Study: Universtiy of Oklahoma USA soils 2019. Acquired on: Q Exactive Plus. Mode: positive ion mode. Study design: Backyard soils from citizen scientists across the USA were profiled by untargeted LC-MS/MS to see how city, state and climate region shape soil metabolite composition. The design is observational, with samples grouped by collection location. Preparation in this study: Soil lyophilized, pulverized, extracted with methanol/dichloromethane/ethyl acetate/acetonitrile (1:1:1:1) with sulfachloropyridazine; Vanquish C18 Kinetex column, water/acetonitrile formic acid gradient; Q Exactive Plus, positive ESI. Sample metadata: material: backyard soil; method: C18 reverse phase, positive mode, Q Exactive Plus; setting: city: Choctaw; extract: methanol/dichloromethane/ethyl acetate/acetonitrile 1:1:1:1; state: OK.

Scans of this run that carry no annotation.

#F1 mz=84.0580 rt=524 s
84.0560,100; 56.0502,45; 57.0535,12

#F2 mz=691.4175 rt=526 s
691.4162,100; 164.0929,28; 165.0964,6; 86.0967,5; 219.1738,3
150.0774,2; 605.6521,2; 166.8412,1; 546.8080,1; 79.0535,1

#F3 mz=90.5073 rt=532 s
72.0813,100; 72.0452,6; 88.8987,4

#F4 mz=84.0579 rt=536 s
84.0560,100; 56.0502,44; 57.0535,22; 52.9799,3

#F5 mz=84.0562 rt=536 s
84.0560,100; 56.0502,53; 57.0535,22; 57.0474,3

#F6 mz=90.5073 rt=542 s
72.0813,100; 71.6134,9; 83.6221,6; 54.1076,5

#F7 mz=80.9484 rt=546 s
54.0345,100; 79.0547,12; 80.9482,12

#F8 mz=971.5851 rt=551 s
938.5859,100; 971.5825,99; 219.1741,36; 369.2025,30; 301.1770,18
677.3867,14; 734.4310,12; 694.3685,12; 733.4246,10; 923.5683,10
459.2345,10; 203.1432,8; 443.2380,8; 897.5058,7; 703.4102,6
371.2194,6; 333.1677,6; 413.2310,6; 766.4252,5; 895.5280,5
473.2493,5; 915.5240,5; 631.3969,5; 427.2478,5; 429.2256,4
927.5990,4

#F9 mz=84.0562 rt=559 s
57.0535,100; 84.0561,90; 56.0502,68

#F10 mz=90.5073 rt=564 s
72.0813,100; 72.0451,7; 70.0658,6

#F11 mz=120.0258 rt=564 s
102.0919,100; 93.0454,59; 79.0297,18; 103.0544,15

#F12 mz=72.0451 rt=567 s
55.0550,100; 72.0450,49; 57.0580,32; 55.0186,10; 56.0502,6

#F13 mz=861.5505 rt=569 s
163.1116,100; 107.0494,68; 415.1745,36; 471.2372,26; 527.3003,25
83.0496,24; 149.0596,18; 147.0803,15; 861.5489,15; 563.2269,12
219.1743,11; 619.2891,7; 675.3514,7; 581.2368,6; 159.0804,6
205.1223,5

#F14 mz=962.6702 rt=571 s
962.6730,100; 163.1118,82; 527.2990,57; 107.0494,56; 471.2348,54
415.1740,43; 219.1743,43; 581.2347,41; 637.3007,29; 149.0597,23
693.3595,22; 675.3491,22; 83.0495,12; 731.4172,11; 472.2389,9
528.2975,9; 619.2873,8; 416.1797,8; 164.1153,8; 583.3633,8
563.2265,8; 108.0527,8; 620.2941,7; 205.1227,7; 159.0805,6
379.2394,6; 147.0806,6; 230.1956,5

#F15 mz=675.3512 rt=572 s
163.1116,100; 107.0494,41; 147.0803,26; 675.3515,23; 149.0597,12
205.1224,6; 83.0496,6

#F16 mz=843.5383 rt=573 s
219.1742,100; 203.1429,21; 843.5408,14; 163.1115,14; 147.0802,5

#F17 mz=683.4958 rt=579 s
519.3653,100; 308.1488,92; 683.4954,84; 407.2412,23; 216.1385,19
244.1329,16; 262.1434,14; 189.1269,14; 335.2177,13; 234.1472,12
364.2114,11; 188.1433,11; 174.1274,11; 290.1384,8; 161.0598,4
326.1589,4

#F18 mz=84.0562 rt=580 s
57.0536,100; 56.0502,57; 84.0563,54

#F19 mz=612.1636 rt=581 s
299.0610,100; 225.0426,100; 355.0688,64; 91.0577,48; 223.0630,38
73.0474,28; 297.0815,27; 283.0299,26; 285.0087,26; 227.0226,17
114.0735,15; 266.9983,13; 281.0517,13; 268.9781,10; 371.1009,9
373.0798,4

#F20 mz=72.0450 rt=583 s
55.0550,100; 72.0450,60; 57.0580,36; 55.0186,10; 56.0502,7
54.0346,6

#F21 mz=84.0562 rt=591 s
57.0536,100; 56.0502,52; 84.0563,50

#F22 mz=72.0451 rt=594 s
55.0550,100; 72.0450,55; 57.0580,41; 55.0185,10; 56.0502,7
54.0346,6

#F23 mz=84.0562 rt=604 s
57.0535,100; 84.0562,74; 56.0502,58; 67.0548,4

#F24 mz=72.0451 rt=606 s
55.0550,100; 72.0450,45; 57.0580,41; 55.0186,12; 56.0502,7
54.0345,5; 53.0394,4

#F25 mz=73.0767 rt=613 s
73.0766,100; 56.0502,59

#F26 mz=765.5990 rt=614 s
308.1487,100; 326.1596,13; 244.1340,11; 216.1378,10; 290.1387,8
234.1480,8; 262.1436,7; 280.1544,7; 174.1277,6

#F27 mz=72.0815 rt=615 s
72.0814,100; 55.0550,25; 57.0580,10; 55.0186,3; 56.0502,2
70.0657,1

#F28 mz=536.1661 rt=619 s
299.0612,100; 167.0554,43; 91.0578,40; 415.0370,20; 283.0299,18
344.9754,16; 114.0735,16; 73.0473,16; 149.0452,14; 266.9977,14
281.0506,12; 225.0426,9; 359.0299,8; 239.0950,7; 503.1071,6
190.0715,6

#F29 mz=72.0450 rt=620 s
55.0550,100; 72.0450,41; 57.0580,39; 55.0186,13; 56.0503,7
70.0658,6

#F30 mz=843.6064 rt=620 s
843.6018,100; 305.1480,30; 783.5775,21; 193.1339,19; 231.1481,16
277.1543,9; 541.3932,8; 323.1579,6; 259.1455,6; 761.6044,5
417.2773,4; 214.1220,3; 328.8404,3; 62.0555,3; 62.0523,3

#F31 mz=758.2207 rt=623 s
299.0611,100; 91.0578,95; 73.0474,48; 167.0553,45; 225.0427,34
114.0735,31; 149.0448,29; 359.0280,27; 239.0946,24; 344.9758,21
429.0884,19; 355.0693,18; 281.0502,16; 283.0300,16; 415.0358,14
285.0092,13; 266.9984,13; 503.1072,12; 221.0838,11; 227.0219,9
268.9781,7; 190.0714,7; 342.9966,6; 322.0775,5; 324.9868,4

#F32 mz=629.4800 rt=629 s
474.3126,100; 586.4370,95; 418.2500,81; 250.0623,74; 306.1243,56
530.3751,56; 362.1872,53; 57.0706,38; 170.0361,15; 226.0988,10
282.1605,4

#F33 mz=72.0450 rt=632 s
55.0550,100; 72.0449,45; 57.0580,39; 55.0186,18; 56.0501,7
70.0658,4

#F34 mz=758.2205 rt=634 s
299.0610,100; 91.0577,82; 73.0473,49; 167.0553,46; 225.0425,30
114.0735,29; 359.0277,28; 149.0447,25; 429.0883,24; 239.0945,21
355.0691,18; 344.9757,18; 283.0298,17; 415.0360,17; 281.0502,15
503.1077,15; 266.9987,13; 285.0092,11; 221.0838,10; 268.9778,9
227.0220,7; 190.0714,6; 322.0767,5; 342.9970,5; 324.9859,4

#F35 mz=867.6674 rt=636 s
380.1697,100; 362.1590,65; 436.2325,37; 316.1539,22; 288.1593,21
270.1482,21; 242.1539,19; 298.1429,16; 244.1689,14; 272.1633,11
243.1384,10; 334.1638,10; 344.1483,8; 159.0803,7; 179.0699,6
290.1736,6; 274.1426,6; 187.0747,6; 145.0646,5

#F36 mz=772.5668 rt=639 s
772.5663,100; 391.2816,64; 335.2180,51; 519.3672,21; 221.0809,14
267.0863,10; 249.0759,10; 207.1350,6; 285.0956,5; 279.1563,5
575.4373,4; 349.2342,4; 149.0967,4; 165.0904,4; 407.2387,3
502.2411,3; 341.1585,3; 249.9703,3; 561.5825,3; 293.1718,3

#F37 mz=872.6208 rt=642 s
872.6176,100; 594.2771,29; 534.2563,23; 593.2732,19; 533.2581,18
316.1537,17; 588.3483,13; 476.2247,9; 270.1483,9; 288.1585,9
460.2219,8; 242.1535,5; 461.2313,5; 244.1689,5; 362.1588,5
570.3420,5; 446.2017,4; 700.4672,4; 344.1481,4; 133.0643,4
243.1380,3; 298.1456,3; 71.0862,3; 272.1636,3; 433.2426,3
459.2200,3; 145.9729,3; 644.4154,3; 435.7072,2; 275.9145,2
235.1563,2; 242.0782,2

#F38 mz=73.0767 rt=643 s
73.0766,100; 56.0502,68; 56.0582,10; 70.8934,3

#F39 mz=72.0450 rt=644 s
55.0550,100; 57.0580,40; 72.0450,38; 55.0186,15; 56.0501,6
70.0657,5; 53.0394,4

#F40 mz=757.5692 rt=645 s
757.5690,100; 431.2512,50; 515.3815,33; 432.2350,29; 376.2454,21
319.1252,18; 246.1095,7; 358.2346,7; 320.1099,6; 403.2583,6
306.2018,5; 301.1143,4; 645.1299,4; 173.1208,4; 266.2713,4
73.0471,3; 236.1823,3; 131.9738,3; 65.0810,3; 166.9967,3
